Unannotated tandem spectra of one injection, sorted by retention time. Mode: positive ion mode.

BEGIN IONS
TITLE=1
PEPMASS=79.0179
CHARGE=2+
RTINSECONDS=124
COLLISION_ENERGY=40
56.9651 100
58.5048 4
67.5100 35
76.5151 47
85.5204 9
END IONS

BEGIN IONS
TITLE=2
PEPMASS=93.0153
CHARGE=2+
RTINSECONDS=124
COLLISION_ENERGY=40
54.2953 4
56.9651 93
57.0338 9
60.5015 6
60.9580 100
67.5100 5
69.5067 46
75.0261 19
76.5150 5
76.5492 4
78.5117 49
84.9595 35
87.5169 9
90.0198 7
91.0099 10
102.9701 8
END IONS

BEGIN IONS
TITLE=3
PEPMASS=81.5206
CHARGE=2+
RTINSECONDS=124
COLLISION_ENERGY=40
56.9651 100
58.5049 7
60.9580 12
67.5101 40
69.5067 8
76.5151 50
78.5117 7
85.5204 7
END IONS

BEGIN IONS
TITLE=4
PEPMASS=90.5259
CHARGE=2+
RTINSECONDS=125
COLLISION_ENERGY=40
56.9651 100
58.5049 7
67.5100 41
76.5151 55
79.0179 7
85.5204 10
88.0232 13
END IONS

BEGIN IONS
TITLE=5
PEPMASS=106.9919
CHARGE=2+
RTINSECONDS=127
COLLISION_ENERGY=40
56.9651 15
58.7068 4
60.9578 9
75.2894 4
78.9970 9
79.0543 23
80.0493 5
88.9528 25
88.9902 5
97.0077 100
133.2543 4
END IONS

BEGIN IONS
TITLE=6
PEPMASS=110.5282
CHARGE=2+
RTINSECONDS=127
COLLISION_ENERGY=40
55.0546 9
56.9651 100
58.5049 4
67.5100 35
69.0336 10
70.0127 9
76.5151 49
79.0178 64
83.0491 5
85.5206 11
88.0231 76
97.0281 9
END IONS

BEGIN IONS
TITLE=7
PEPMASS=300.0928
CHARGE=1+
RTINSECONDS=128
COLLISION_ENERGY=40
62.3550 63
62.9879 64
69.3573 63
84.0446 65
94.6178 62
114.0551 100
176.6108 65
213.3818 63
END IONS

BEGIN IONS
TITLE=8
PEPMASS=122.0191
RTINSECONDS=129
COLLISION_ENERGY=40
56.9651 40
61.0399 10
78.9970 4
79.0180 13
84.9597 100
88.0231 17
97.0077 24
99.0032 4
102.9703 25
105.0032 6
122.0191 47
END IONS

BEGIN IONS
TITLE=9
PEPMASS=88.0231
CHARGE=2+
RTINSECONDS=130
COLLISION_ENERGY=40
56.9651 100
58.5048 6
67.5100 39
76.5152 47
79.0179 6
85.5205 16
88.0231 9
END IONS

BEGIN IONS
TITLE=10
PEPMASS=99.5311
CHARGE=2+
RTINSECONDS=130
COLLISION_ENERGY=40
56.9651 100
58.5048 9
67.5101 51
71.0490 6
72.0446 10
76.5151 65
79.0178 22
85.5205 18
88.0232 28
97.0077 19
END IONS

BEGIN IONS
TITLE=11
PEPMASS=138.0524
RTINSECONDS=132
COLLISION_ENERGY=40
55.9348 7
56.9424 23
56.9651 24
72.9372 39
74.9529 4
81.0338 5
84.9597 100
90.9478 66
91.9480 4
102.9704 35
108.9577 27
114.9707 33
115.9698 21
120.9806 16
138.0545 6
END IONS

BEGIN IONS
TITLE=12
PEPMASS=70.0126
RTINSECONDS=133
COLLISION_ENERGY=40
53.0027 8
56.9651 100
67.5100 39
END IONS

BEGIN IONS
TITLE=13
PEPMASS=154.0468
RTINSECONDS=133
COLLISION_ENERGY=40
55.9348 20
65.9165 15
72.9370 79
83.8703 19
83.9745 17
90.9479 76
97.0077 100
99.0033 64
113.9625 17
125.0024 21
136.9532 24
END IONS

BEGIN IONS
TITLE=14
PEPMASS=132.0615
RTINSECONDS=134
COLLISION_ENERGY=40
69.0700 20
86.0964 100
END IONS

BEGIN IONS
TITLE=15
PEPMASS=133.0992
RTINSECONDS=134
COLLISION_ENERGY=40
69.0699 17
86.0964 100
87.0995 14
END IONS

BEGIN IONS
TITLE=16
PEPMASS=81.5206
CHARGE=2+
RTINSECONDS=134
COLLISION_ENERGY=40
56.9651 100
58.5048 6
60.9581 14
67.5101 39
76.5151 53
78.5117 9
85.5205 11
END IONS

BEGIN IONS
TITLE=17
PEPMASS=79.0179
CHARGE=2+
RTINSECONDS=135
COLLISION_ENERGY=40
56.9651 100
58.5048 6
67.5100 39
76.5152 46
85.5206 5
END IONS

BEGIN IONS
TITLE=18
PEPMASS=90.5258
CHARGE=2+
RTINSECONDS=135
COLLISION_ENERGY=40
56.9651 100
58.5048 7
67.5100 40
76.5151 53
79.0177 10
85.5204 11
88.0231 11
END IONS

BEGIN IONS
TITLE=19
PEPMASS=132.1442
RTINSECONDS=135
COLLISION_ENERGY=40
69.0700 19
86.0964 100
END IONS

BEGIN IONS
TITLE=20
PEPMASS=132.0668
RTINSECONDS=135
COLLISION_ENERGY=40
69.0700 20
86.0964 100
END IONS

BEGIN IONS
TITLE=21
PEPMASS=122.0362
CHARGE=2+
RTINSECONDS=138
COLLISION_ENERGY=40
56.9651 100
61.0399 7
67.5100 29
69.0337 10
76.5151 27
79.0180 17
84.9597 29
85.5206 9
88.0231 22
97.0077 8
97.9910 9
102.9706 7
116.0017 6
143.0015 5
161.0122 16
179.0227 8
END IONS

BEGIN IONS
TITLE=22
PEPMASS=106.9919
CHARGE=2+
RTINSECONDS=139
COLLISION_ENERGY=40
56.9650 21
59.0494 6
60.0528 6
60.9580 7
76.5153 4
79.0031 5
79.0541 30
88.9525 22
97.0077 100
101.0866 4
122.3002 5
178.2403 4
201.3864 5
END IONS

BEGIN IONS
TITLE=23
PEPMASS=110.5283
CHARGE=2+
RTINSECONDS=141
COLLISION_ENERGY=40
56.9651 100
67.5100 21
69.0338 6
76.5152 32
79.0180 8
85.5206 7
88.0233 7
97.9913 4
116.0018 4
161.0119 16
179.0226 6
END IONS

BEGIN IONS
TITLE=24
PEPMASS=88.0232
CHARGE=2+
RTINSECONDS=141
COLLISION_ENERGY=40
56.9651 100
58.5048 6
59.0495 4
67.5100 41
76.5152 49
79.0178 6
85.5205 11
88.0233 8
END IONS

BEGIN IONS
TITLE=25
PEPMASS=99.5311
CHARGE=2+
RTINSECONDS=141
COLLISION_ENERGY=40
56.9651 100
58.5050 8
67.5100 42
71.0494 4
72.0445 11
76.5151 62
79.0180 28
85.5206 13
88.0232 29
97.0078 18
END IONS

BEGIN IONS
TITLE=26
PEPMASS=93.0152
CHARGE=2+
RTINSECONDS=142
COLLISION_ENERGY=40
56.9652 100
57.0338 6
60.9580 100
67.5098 8
69.5065 46
75.0262 5
76.5151 5
78.5116 34
84.9598 45
90.0195 8
102.9704 5
111.0470 4
END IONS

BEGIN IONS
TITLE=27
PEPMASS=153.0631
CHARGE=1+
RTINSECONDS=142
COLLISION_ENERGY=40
55.9348 13
72.9372 6
88.9525 5
97.0077 100
110.0349 19
125.0025 33
125.9609 7
END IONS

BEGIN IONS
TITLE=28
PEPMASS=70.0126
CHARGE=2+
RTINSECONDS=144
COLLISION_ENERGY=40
56.9651 100
67.5101 43
76.5151 53
END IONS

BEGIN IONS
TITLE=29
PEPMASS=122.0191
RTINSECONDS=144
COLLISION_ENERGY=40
56.9652 31
61.0398 17
84.9597 100
97.0077 24
102.9704 28
105.0030 7
122.0192 45
END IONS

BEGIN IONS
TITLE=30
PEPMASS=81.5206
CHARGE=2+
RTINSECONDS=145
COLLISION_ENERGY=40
56.9651 100
58.5048 7
60.9580 14
67.5100 40
69.5065 10
76.5151 46
78.5118 6
85.5207 9
END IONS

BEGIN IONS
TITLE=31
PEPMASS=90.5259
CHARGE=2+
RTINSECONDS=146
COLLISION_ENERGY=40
56.9651 100
58.5049 8
67.5100 46
76.5151 44
79.0179 8
85.5206 6
88.0232 10
END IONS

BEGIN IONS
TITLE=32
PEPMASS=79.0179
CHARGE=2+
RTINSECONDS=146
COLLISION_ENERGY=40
56.9651 100
58.5049 5
67.5100 38
76.5152 42
85.5205 5
END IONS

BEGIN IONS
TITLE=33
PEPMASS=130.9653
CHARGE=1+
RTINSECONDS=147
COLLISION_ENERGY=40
86.0966 100
END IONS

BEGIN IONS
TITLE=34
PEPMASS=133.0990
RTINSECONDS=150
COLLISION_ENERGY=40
86.0966 100
87.0995 14
END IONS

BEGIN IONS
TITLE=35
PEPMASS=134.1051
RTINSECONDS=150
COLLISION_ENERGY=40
86.0966 40
87.0998 100
88.1031 5
END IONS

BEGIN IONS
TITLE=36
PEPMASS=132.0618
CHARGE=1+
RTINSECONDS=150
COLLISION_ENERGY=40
86.0964 100
END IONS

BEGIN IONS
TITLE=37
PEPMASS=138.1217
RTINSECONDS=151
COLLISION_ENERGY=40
91.1132 100
END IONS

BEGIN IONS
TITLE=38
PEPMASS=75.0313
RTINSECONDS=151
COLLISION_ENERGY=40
56.0500 36
56.9651 100
57.0338 54
58.0290 41
65.8722 8
END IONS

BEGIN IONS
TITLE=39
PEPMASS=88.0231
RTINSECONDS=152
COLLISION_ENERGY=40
56.9651 100
79.0178 5
88.0231 9
END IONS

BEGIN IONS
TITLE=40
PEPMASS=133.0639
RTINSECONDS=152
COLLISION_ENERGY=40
86.0964 100
87.0996 12
END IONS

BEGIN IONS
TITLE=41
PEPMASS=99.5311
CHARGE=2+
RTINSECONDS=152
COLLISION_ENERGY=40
56.9651 100
58.5048 9
67.5100 46
71.0492 5
72.0443 10
76.5151 59
79.0179 32
85.5206 14
88.0232 32
97.0077 19
END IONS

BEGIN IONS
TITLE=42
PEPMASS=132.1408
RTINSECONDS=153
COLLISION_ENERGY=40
86.0966 100
END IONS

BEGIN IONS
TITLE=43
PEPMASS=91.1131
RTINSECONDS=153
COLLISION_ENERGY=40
56.9651 100
79.0179 8
88.0231 9
END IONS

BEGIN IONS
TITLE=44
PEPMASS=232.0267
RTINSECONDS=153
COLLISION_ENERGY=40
58.0466 6
84.9595 12
85.9463 6
86.0964 100
176.9379 7
204.0318 9
232.0274 7
END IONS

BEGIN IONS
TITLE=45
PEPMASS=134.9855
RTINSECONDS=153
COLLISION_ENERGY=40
86.0965 100
87.0997 23
88.0972 5
88.1034 22
88.9527 4
97.0076 21
END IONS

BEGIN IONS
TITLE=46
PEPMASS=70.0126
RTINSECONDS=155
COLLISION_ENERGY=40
56.9651 100
67.5099 42
END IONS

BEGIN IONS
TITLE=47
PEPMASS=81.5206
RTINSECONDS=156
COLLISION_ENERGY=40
56.9651 100
60.9581 17
END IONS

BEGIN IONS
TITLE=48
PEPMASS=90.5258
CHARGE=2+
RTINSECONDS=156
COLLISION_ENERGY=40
56.9651 100
58.5049 8
67.5100 51
76.5152 52
79.0179 9
85.5205 6
88.0231 11
END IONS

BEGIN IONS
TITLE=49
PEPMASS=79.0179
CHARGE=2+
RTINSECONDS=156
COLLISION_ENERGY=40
56.9651 100
58.5048 6
67.5100 42
76.5152 44
85.5206 7
END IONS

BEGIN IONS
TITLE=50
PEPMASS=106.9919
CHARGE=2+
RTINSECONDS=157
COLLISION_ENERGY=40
56.9651 15
60.9581 10
71.9295 5
78.9968 7
79.0541 23
88.9526 29
97.0077 100
124.9743 4
125.0116 5
END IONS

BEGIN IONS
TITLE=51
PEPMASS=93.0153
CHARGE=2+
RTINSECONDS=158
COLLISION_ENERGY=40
56.9651 89
57.0338 9
60.9580 100
63.4809 5
69.5067 42
75.0259 7
75.3673 5
76.5148 5
78.5116 56
84.9598 40
87.5167 6
90.0195 6
91.0106 9
102.9701 8
120.9811 6
183.3591 5
END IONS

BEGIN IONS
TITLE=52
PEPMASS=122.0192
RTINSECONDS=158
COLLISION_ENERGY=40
56.9651 23
61.0399 15
84.9597 100
95.0602 5
97.0078 17
102.9704 25
105.0028 6
122.0192 40
END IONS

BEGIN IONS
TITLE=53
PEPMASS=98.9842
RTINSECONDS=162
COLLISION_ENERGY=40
56.9651 100
71.0492 5
72.0443 4
78.9970 5
79.0177 25
88.0231 28
97.0077 25
98.9841 60
END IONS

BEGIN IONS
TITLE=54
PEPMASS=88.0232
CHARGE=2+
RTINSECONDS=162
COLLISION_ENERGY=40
56.9651 100
58.5048 5
67.5100 36
76.5152 53
79.0179 7
85.5205 11
88.0231 9
END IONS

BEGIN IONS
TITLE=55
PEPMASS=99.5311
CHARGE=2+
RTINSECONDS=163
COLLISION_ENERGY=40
56.9651 100
58.5048 9
67.5100 39
72.0443 10
76.5151 61
79.0181 22
85.5206 23
88.0232 33
97.0076 16
97.0286 6
END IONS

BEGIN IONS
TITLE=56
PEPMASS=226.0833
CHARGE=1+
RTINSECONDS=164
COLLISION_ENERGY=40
72.9373 100
82.9842 46
90.9762 49
113.9641 63
131.9741 99
END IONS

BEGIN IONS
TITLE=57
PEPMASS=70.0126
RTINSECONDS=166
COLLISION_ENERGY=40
56.9651 100
67.5100 42
END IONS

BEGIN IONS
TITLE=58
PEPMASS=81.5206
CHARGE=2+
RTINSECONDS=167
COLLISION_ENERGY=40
56.9651 100
58.5049 6
60.9580 16
67.5100 45
69.5068 9
76.5151 48
78.5117 8
85.5203 7
END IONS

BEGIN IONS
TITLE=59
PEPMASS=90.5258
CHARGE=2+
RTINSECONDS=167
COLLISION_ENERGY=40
56.9651 100
58.5048 6
67.5100 44
76.5151 60
79.0179 9
85.5204 11
88.0232 12
END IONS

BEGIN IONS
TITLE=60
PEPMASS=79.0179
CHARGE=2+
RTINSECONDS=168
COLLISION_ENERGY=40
56.9651 100
58.5049 6
67.5100 40
76.5152 43
85.5206 7
END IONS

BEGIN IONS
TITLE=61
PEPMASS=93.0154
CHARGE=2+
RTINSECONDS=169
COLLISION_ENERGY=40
56.2872 4
56.9651 100
57.0336 6
60.9580 93
67.5887 4
69.5066 53
75.0262 9
76.5150 7
78.5118 51
84.9595 48
87.5167 5
90.0199 7
91.0103 10
95.0489 6
102.9701 10
109.1108 5
END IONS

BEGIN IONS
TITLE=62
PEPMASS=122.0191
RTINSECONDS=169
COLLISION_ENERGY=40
56.9651 24
61.0399 17
84.9597 100
97.0077 20
99.0030 4
102.9705 30
105.0030 8
122.0191 38
END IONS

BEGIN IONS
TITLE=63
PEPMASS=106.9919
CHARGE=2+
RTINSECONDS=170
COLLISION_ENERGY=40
56.9650 14
60.9580 12
76.5151 5
78.9970 6
79.0544 21
88.9527 30
97.0077 100
125.0111 6
125.9609 7
END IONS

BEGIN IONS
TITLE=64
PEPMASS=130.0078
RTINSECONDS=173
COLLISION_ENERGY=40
56.9651 32
84.0809 4
84.9597 100
88.9527 13
97.0077 41
102.9706 28
120.0235 5
120.9810 16
125.9610 5
END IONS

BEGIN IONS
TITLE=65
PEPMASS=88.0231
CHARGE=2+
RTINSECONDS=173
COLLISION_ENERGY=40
56.9651 100
58.5048 5
67.5100 33
76.5152 53
79.0180 5
85.5205 13
88.0230 11
END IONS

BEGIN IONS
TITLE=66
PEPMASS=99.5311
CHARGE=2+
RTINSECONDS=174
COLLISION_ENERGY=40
56.9651 100
58.5049 11
67.5100 41
71.0492 6
72.0445 12
76.5151 63
77.0127 4
78.9970 5
79.0179 27
85.5204 15
88.0232 33
97.0078 20
97.0286 5
END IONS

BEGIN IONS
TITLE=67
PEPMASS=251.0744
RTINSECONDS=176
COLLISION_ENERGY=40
84.9597 38
121.8531 16
149.1756 17
176.9379 20
251.0740 100
END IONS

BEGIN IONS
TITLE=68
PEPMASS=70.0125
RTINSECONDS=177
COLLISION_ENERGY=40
56.9651 100
67.5100 39
END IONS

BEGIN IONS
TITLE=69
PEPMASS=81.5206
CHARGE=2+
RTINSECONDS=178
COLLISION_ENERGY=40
56.9651 100
58.5049 6
60.9579 16
67.5101 35
69.5070 6
76.5151 50
78.5118 9
85.5203 8
END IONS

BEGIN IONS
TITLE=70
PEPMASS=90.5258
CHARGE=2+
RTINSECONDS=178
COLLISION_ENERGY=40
56.9651 100
58.5048 8
67.5100 42
76.5151 56
79.0179 9
85.5204 10
88.0232 11
END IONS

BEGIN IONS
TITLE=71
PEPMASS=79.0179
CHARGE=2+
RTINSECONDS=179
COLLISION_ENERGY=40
56.9651 100
58.5048 6
67.5100 41
76.5151 43
85.5204 6
END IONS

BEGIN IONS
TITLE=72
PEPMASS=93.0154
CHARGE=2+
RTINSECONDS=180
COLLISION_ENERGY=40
56.9651 100
57.0337 6
60.9580 89
69.5065 37
74.0599 5
75.0262 18
76.5156 4
78.2005 4
78.5117 61
84.9596 38
90.0195 8
91.0102 6
95.0494 4
102.9704 9
105.0061 5
END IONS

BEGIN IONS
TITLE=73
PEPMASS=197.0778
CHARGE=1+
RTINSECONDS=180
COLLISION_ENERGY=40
60.0084 47
152.1058 50
172.9514 70
174.9849 100
190.9635 45
END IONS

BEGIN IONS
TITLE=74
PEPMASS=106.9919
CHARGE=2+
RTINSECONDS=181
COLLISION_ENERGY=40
56.9651 15
60.9580 13
71.9295 4
78.9970 15
79.0543 14
88.9526 23
88.9903 6
97.0077 100
125.0112 7
END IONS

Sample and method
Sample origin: Canis lupus familiaris
Instrument: Thermo Q Exactive Orbitrap
Material: serum
Sample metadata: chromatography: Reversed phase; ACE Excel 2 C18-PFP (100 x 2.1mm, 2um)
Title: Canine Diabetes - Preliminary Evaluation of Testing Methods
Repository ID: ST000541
